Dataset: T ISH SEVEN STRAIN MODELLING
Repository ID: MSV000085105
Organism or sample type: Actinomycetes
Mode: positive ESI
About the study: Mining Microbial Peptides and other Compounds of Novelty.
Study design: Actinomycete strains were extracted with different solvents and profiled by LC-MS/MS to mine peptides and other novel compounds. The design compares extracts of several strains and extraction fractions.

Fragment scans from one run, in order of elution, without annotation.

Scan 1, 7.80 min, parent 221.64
50.39[25]
65.71[27]
66.68[25]
70.66[25]
73.57[120]
80.51[26]
83.01[62]
87.47[56]
97.98[25]
172.16[24]
180.07[27]
196.73[99]
196.81[332]
196.89[91]
202.14[159]
202.23[596]
202.31[146]
221.65[999]

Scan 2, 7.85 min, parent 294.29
73.58[144]
83.01[63]
87.47[70]
184.24[39]
196.73[107]
196.76[76]
196.80[338]
196.85[56]
196.88[95]
202.14[156]
202.23[585]
202.31[144]
221.61[46]
221.64[999]
221.68[38]
294.27[35]
294.31[466]
294.35[37]

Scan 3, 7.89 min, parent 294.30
73.58[133]
83.01[62]
87.47[71]
184.03[30]
184.25[43]
196.68[32]
196.73[95]
196.76[84]
196.81[331]
196.86[60]
196.89[114]
202.14[161]
202.23[579]
202.31[151]
221.64[999]
221.67[66]
294.31[412]
294.39[31]

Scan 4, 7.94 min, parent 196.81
53.34[74]
55.41[538]
62.09[75]
71.22[78]
73.57[469]
73.59[101]
81.04[65]
83.01[185]
87.47[179]
90.09[68]
97.12[72]
130.45[77]
184.18[109]
196.73[310]
196.81[999]
196.89[285]

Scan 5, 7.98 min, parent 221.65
70.91[22]
73.57[145]
81.86[28]
83.01[70]
87.47[68]
106.26[29]
141.04[31]
154.46[29]
155.07[25]
184.03[28]
190.85[23]
196.68[43]
196.72[102]
196.80[316]
196.88[111]
202.23[567]
210.19[21]
221.65[999]

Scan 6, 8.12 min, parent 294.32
73.58[134]
83.01[61]
84.83[23]
87.47[82]
129.93[22]
169.36[24]
196.73[101]
196.81[336]
196.89[87]
202.23[586]
210.98[26]
216.40[30]
221.65[999]
294.32[465]

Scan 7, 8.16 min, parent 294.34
73.58[169]
83.01[63]
87.45[36]
87.47[71]
184.25[31]
196.69[29]
196.73[103]
196.76[69]
196.81[335]
196.86[76]
196.89[92]
202.15[134]
202.23[577]
202.31[139]
221.65[999]
221.67[35]
294.31[491]
294.37[40]

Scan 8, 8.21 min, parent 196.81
55.41[551]
73.57[82]
73.58[183]
73.58[423]
73.59[192]
83.01[179]
87.45[138]
87.47[190]
87.50[104]
147.05[85]
175.34[77]
196.69[83]
196.71[92]
196.73[307]
196.76[252]
196.81[999]
196.86[166]
196.89[347]

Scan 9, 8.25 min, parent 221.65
73.58[58]
73.58[130]
73.59[46]
83.01[48]
87.45[33]
87.47[78]
124.63[28]
196.68[30]
196.71[35]
196.73[90]
196.76[89]
196.81[321]
196.86[56]
196.89[92]
202.14[154]
202.23[551]
202.31[153]
221.65[999]

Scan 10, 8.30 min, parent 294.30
73.56[144]
83.01[51]
87.47[57]
87.50[41]
119.75[24]
142.44[25]
159.07[26]
173.44[24]
183.82[27]
196.73[102]
196.81[319]
196.89[92]
202.23[567]
221.65[999]
258.34[32]
271.29[22]
294.25[450]

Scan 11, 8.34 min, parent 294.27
73.57[124]
83.01[59]
87.47[66]
87.50[51]
184.19[35]
184.26[33]
196.74[103]
196.77[88]
196.82[317]
196.84[36]
196.87[61]
196.90[98]
202.14[153]
202.22[570]
202.31[154]
221.65[999]
221.67[41]
294.28[367]

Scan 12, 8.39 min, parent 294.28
73.56[80]
73.57[145]
83.01[60]
87.47[67]
87.50[34]
107.48[28]
196.71[28]
196.73[95]
196.76[82]
196.81[334]
196.86[62]
196.89[86]
202.14[152]
202.22[584]
202.31[143]
221.65[999]
294.24[101]
294.27[466]

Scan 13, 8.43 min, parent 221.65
73.57[162]
73.58[41]
83.01[67]
87.45[35]
87.47[74]
87.50[34]
196.69[43]
196.73[93]
196.76[78]
196.79[32]
196.81[326]
196.86[60]
196.89[87]
196.91[38]
202.15[146]
202.23[592]
202.31[143]
221.66[999]

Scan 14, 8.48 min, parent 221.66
63.97[24]
71.98[19]
73.56[112]
76.02[24]
83.01[55]
85.23[26]
87.47[65]
111.19[26]
122.24[29]
139.14[24]
183.61[28]
184.26[44]
196.74[106]
196.82[325]
196.90[98]
202.14[143]
202.23[561]
221.65[999]

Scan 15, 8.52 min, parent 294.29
83.01[65]
87.45[31]
87.47[58]
87.50[47]
138.04[30]
184.27[35]
196.72[34]
196.74[93]
196.77[86]
196.82[326]
196.83[56]
196.87[66]
196.90[116]
202.14[175]
202.22[569]
202.31[155]
221.65[999]
294.31[439]

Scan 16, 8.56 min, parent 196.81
55.41[506]
73.57[194]
73.58[373]
73.58[74]
74.19[76]
83.01[221]
87.45[141]
87.47[182]
96.83[78]
184.20[86]
196.69[109]
196.71[101]
196.73[324]
196.77[270]
196.81[999]
196.84[84]
196.86[215]
196.89[267]

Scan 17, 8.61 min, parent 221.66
69.52[30]
73.58[146]
83.01[67]
87.45[32]
87.47[65]
141.05[32]
196.73[109]
196.76[86]
196.81[324]
196.85[28]
196.86[82]
196.89[106]
196.97[31]
202.14[156]
202.22[575]
202.31[158]
221.61[31]
221.65[999]

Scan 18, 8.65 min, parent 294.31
73.57[67]
73.57[126]
83.01[63]
87.47[62]
184.27[38]
196.74[109]
196.77[85]
196.82[345]
196.87[77]
196.90[105]
202.14[137]
202.22[578]
202.31[141]
221.63[38]
221.66[999]
221.68[60]
294.26[124]
294.29[431]

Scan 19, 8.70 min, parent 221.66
52.53[25]
53.27[26]
62.04[21]
73.57[177]
81.24[31]
83.01[64]
87.47[62]
96.47[25]
141.29[27]
154.84[28]
184.35[27]
196.74[111]
196.81[338]
196.89[85]
202.06[25]
202.14[149]
202.22[574]
221.66[999]

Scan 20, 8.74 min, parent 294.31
73.58[147]
83.01[59]
87.47[65]
87.50[31]
196.73[108]
196.77[68]
196.81[333]
196.84[39]
196.86[82]
196.90[102]
201.87[31]
202.14[126]
202.22[583]
202.31[132]
221.65[999]
221.68[55]
225.36[32]
294.31[475]

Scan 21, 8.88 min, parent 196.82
55.41[496]
72.33[82]
73.56[81]
73.57[203]
73.57[358]
83.01[177]
87.47[208]
87.50[116]
111.50[89]
115.33[86]
119.87[79]
196.72[81]
196.74[330]
196.77[210]
196.81[999]
196.86[195]
196.90[299]
196.94[87]

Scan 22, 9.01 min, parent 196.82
55.42[508]
66.81[92]
73.57[101]
73.57[569]
83.01[207]
87.45[137]
87.47[258]
87.50[100]
132.75[78]
159.85[85]
171.64[81]
190.88[79]
196.74[293]
196.77[232]
196.82[999]
196.86[165]
196.90[330]
197.16[88]

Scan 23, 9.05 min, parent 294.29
73.57[52]
73.58[163]
83.01[49]
87.45[41]
87.47[67]
196.74[92]
196.77[91]
196.82[324]
196.84[41]
196.86[67]
196.90[121]
201.87[27]
202.14[145]
202.23[576]
202.31[177]
221.66[999]
294.27[66]
294.30[475]

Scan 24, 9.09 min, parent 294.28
73.57[141]
83.02[48]
87.47[69]
171.40[29]
196.69[33]
196.74[108]
196.77[84]
196.81[339]
196.86[73]
196.89[97]
202.14[153]
202.22[587]
202.31[131]
218.05[33]
221.66[999]
294.20[36]
294.27[457]
294.34[34]

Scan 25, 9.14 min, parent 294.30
73.57[167]
83.01[53]
87.45[45]
87.47[71]
196.72[44]
196.74[120]
196.77[75]
196.82[346]
196.87[79]
196.90[100]
202.14[163]
202.22[577]
202.30[136]
221.63[39]
221.66[999]
221.68[41]
294.29[469]
294.32[74]

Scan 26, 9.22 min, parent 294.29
83.02[56]
87.47[49]
141.05[32]
184.27[32]
196.72[32]
196.74[109]
196.77[101]
196.78[59]
196.82[321]
196.84[40]
196.86[66]
196.90[89]
202.14[148]
202.22[574]
202.31[154]
221.66[999]
294.27[120]
294.30[446]

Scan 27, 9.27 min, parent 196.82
55.41[479]
68.88[88]
73.58[459]
83.02[201]
87.45[133]
87.46[92]
87.47[202]
87.50[117]
103.98[74]
140.86[79]
158.47[79]
183.90[72]
196.74[298]
196.77[226]
196.82[999]
196.87[170]
196.90[299]
196.97[71]

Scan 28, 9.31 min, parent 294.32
73.58[127]
83.01[42]
87.47[72]
196.73[97]
196.77[78]
196.81[342]
196.84[32]
196.86[62]
196.89[101]
196.97[28]
201.87[41]
202.14[150]
202.20[29]
202.22[551]
202.30[149]
221.63[38]
221.66[999]
294.31[443]

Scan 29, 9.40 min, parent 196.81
55.41[509]
68.25[95]
73.57[100]
73.58[509]
75.83[90]
83.01[173]
87.45[83]
87.47[207]
87.50[132]
90.28[92]
184.06[100]
196.73[343]
196.77[234]
196.79[140]
196.81[999]
196.85[111]
196.86[211]
196.89[323]

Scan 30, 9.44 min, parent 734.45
196.72[36]
196.73[81]
196.77[106]
196.82[308]
196.86[69]
196.89[98]
202.14[153]
202.22[560]
202.31[142]
221.66[999]
294.24[94]
294.29[376]
294.34[36]
332.07[177]
361.01[41]
561.91[37]
564.24[56]
592.65[43]

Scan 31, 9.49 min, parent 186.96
51.78[157]
55.42[999]
73.58[387]
73.59[777]
73.59[161]
83.01[297]
87.45[172]
87.47[518]
87.50[176]
94.38[160]
102.44[155]
114.99[164]
128.95[324]
140.43[162]
145.93[303]
184.06[183]
184.28[184]
184.35[199]

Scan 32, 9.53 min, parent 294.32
75.47[23]
76.43[24]
79.11[23]
79.63[26]
83.02[64]
87.47[64]
103.47[24]
117.11[25]
196.73[118]
196.81[339]
196.89[108]
200.13[27]
202.14[156]
202.22[592]
221.65[999]
235.41[24]
294.31[436]

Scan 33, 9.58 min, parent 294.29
73.58[136]
82.34[22]
83.01[62]
87.47[81]
102.15[24]
102.54[26]
104.26[23]
128.11[24]
141.06[27]
196.73[104]
196.81[338]
196.89[93]
202.22[571]
221.65[999]
275.70[23]
280.35[25]
294.31[457]

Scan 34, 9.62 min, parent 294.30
73.58[130]
83.02[47]
87.47[29]
87.47[61]
87.50[37]
196.72[47]
196.73[105]
196.77[68]
196.81[333]
196.86[59]
196.89[104]
196.91[32]
202.14[136]
202.23[585]
202.31[136]
221.59[29]
221.65[999]
294.30[462]

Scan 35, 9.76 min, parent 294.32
73.58[121]
83.02[64]
87.45[42]
87.47[75]
184.21[35]
196.74[104]
196.77[86]
196.82[331]
196.85[31]
196.87[58]
196.90[103]
202.14[166]
202.22[577]
202.31[146]
221.66[999]
221.70[35]
294.32[410]
294.41[35]

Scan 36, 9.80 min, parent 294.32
73.58[160]
83.01[55]
87.45[51]
87.47[59]
87.50[40]
196.73[102]
196.77[85]
196.81[331]
196.86[70]
196.89[109]
202.14[159]
202.20[41]
202.23[572]
202.31[160]
221.65[999]
221.82[31]
294.31[495]
294.38[35]

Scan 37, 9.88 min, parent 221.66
73.57[115]
73.57[68]
83.01[64]
87.45[40]
87.47[83]
87.50[38]
184.29[34]
196.74[109]
196.77[64]
196.82[338]
196.86[52]
196.90[103]
202.14[146]
202.23[577]
202.31[147]
221.64[48]
221.67[999]
221.69[60]

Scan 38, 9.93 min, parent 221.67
73.57[166]
73.58[31]
83.01[57]
87.45[35]
87.47[60]
111.48[32]
196.69[33]
196.74[96]
196.77[95]
196.82[309]
196.85[51]
196.86[71]
196.90[93]
196.97[32]
202.14[138]
202.23[560]
202.31[148]
221.67[999]

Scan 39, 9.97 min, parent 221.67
73.56[152]
73.57[41]
83.01[74]
87.47[46]
87.50[46]
171.40[32]
196.74[93]
196.77[88]
196.79[27]
196.82[324]
196.87[44]
196.90[101]
196.92[42]
196.98[32]
202.14[140]
202.23[556]
202.31[130]
221.67[999]

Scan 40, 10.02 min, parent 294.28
83.01[67]
87.45[37]
87.47[65]
87.50[47]
129.26[27]
184.23[35]
196.73[103]
196.77[91]
196.81[330]
196.86[42]
196.89[103]
202.14[153]
202.23[580]
202.31[147]
213.17[32]
221.66[999]
294.25[41]
294.33[420]

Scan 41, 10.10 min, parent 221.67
73.57[38]
73.58[176]
83.01[57]
87.45[42]
87.47[66]
184.23[31]
184.31[30]
196.68[37]
196.73[91]
196.77[71]
196.81[343]
196.84[31]
196.86[66]
196.89[116]
202.14[156]
202.23[568]
202.31[163]
221.67[999]

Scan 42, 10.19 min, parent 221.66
73.58[148]
73.59[57]
83.02[57]
87.45[51]
87.47[69]
102.75[31]
196.69[32]
196.72[43]
196.74[93]
196.77[86]
196.82[342]
196.86[83]
196.90[90]
197.16[27]
202.14[150]
202.23[578]
202.31[145]
221.66[999]

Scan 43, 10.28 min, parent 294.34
73.58[39]
73.59[157]
83.01[46]
87.47[74]
87.50[34]
90.32[30]
196.73[108]
196.77[70]
196.82[339]
196.87[56]
196.90[107]
202.14[148]
202.23[599]
202.27[33]
202.31[151]
221.67[999]
294.32[67]
294.35[479]

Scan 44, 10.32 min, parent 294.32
73.59[128]
83.01[59]
83.48[24]
87.47[72]
112.27[23]
140.31[24]
196.74[92]
196.82[327]
196.90[95]
199.36[27]
202.22[565]
208.67[30]
221.66[999]
270.79[26]
294.34[445]

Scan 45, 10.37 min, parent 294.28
73.58[126]
80.67[24]
82.43[30]
83.01[57]
87.47[69]
129.28[28]
131.06[24]
141.10[25]
151.95[22]
183.60[25]
184.25[33]
196.68[39]
196.73[117]
196.81[333]
196.89[96]
202.22[577]
221.66[999]
294.32[458]

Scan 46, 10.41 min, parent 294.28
83.01[57]
87.45[44]
87.47[76]
87.50[31]
196.71[31]
196.73[109]
196.76[74]
196.81[320]
196.84[32]
196.86[80]
196.89[101]
202.14[152]
202.23[581]
202.31[152]
221.66[999]
221.72[33]
245.39[30]
294.28[405]

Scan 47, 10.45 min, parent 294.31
73.58[136]
83.01[67]
87.47[77]
87.50[38]
140.89[23]
184.31[35]
196.68[34]
196.81[350]
196.89[100]
197.35[23]
202.22[569]
202.31[164]
202.58[33]
221.67[999]
223.91[22]
271.44[29]
285.92[23]
294.31[408]

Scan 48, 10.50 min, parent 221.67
73.57[32]
73.57[64]
73.58[130]
73.58[33]
83.01[58]
87.47[65]
196.74[102]
196.77[97]
196.82[325]
196.85[37]
196.87[59]
196.90[106]
202.14[147]
202.22[573]
202.31[154]
221.65[51]
221.67[999]
221.70[50]

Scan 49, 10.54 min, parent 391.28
96.90[28]
144.21[28]
149.02[95]
167.03[29]
174.23[27]
184.24[34]
196.73[105]
196.81[319]
196.89[107]
202.22[589]
221.67[999]
243.50[34]
294.29[424]
312.11[42]
332.06[179]
361.07[39]
363.93[34]
380.46[29]

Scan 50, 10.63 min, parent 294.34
73.57[164]
83.01[63]
87.47[70]
87.50[38]
196.73[88]
196.76[96]
196.78[41]
196.81[328]
196.86[64]
196.89[108]
196.91[43]
202.14[165]
202.22[581]
202.31[175]
221.66[999]
221.70[45]
294.29[475]
294.32[65]

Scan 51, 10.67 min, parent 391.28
149.02[115]
167.03[36]
196.72[37]
196.74[96]
196.77[78]
196.82[340]
196.87[72]
196.90[95]
202.14[159]
202.23[579]
202.31[150]
221.66[999]
221.69[70]
279.16[36]
294.32[491]
332.05[195]
361.06[45]
361.26[44]

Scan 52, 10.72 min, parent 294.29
73.57[63]
73.58[150]
83.01[55]
87.47[70]
196.74[87]
196.77[99]
196.82[344]
196.86[68]
196.90[99]
202.14[148]
202.22[589]
202.31[149]
221.64[52]
221.67[999]
221.69[47]
294.26[76]
294.30[475]
294.34[74]

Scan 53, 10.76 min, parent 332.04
83.01[54]
87.47[68]
93.55[25]
100.51[35]
184.09[25]
186.43[24]
196.73[107]
196.81[344]
196.89[93]
202.14[147]
202.22[575]
202.31[156]
221.66[999]
273.56[28]
275.56[23]
291.20[26]
294.29[476]
332.04[175]

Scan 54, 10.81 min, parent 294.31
73.57[45]
73.58[145]
83.01[54]
87.47[73]
196.73[107]
196.76[91]
196.81[321]
196.86[60]
196.89[100]
202.14[147]
202.23[567]
202.25[40]
202.31[143]
221.67[999]
294.22[39]
294.27[101]
294.30[456]
294.35[44]

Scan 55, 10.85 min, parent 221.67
73.57[51]
73.57[103]
73.58[107]
83.01[65]
87.45[38]
87.47[68]
87.50[31]
183.65[33]
196.73[105]
196.76[72]
196.81[326]
196.86[68]
196.89[105]
202.14[153]
202.22[575]
202.31[139]
221.65[34]
221.67[999]

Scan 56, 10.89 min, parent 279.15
73.57[142]
83.02[43]
87.47[58]
144.08[760]
149.02[80]
196.72[36]
196.73[103]
196.77[89]
196.82[340]
196.85[45]
196.86[79]
196.90[92]
196.91[36]
202.14[152]
202.23[599]
202.31[151]
221.67[999]
221.70[40]

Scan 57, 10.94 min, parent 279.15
73.57[135]
73.58[89]
83.01[57]
87.47[60]
87.50[37]
138.03[38]
144.08[604]
149.02[53]
196.69[34]
196.74[113]
196.77[91]
196.81[332]
196.86[55]
196.90[106]
202.14[157]
202.22[579]
202.31[140]
221.67[999]

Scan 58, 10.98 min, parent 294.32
73.58[43]
73.58[159]
83.01[51]
87.47[61]
196.72[38]
196.74[109]
196.77[83]
196.82[348]
196.86[55]
196.90[95]
202.05[34]
202.14[163]
202.22[568]
202.31[147]
202.57[34]
221.67[999]
294.29[38]
294.32[496]

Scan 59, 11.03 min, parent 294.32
83.02[45]
87.45[29]
87.47[72]
87.50[34]
141.08[27]
184.23[28]
184.30[35]
196.73[119]
196.76[96]
196.81[352]
196.86[73]
196.89[80]
202.14[155]
202.23[578]
202.31[164]
221.66[999]
294.32[417]
294.35[171]

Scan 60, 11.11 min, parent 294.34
83.01[59]
87.45[39]
87.47[74]
87.50[44]
87.96[37]
196.73[107]
196.76[79]
196.81[330]
196.86[56]
196.89[103]
196.91[32]
202.14[144]
202.23[559]
202.31[150]
221.66[999]
221.70[30]
294.27[41]
294.34[439]
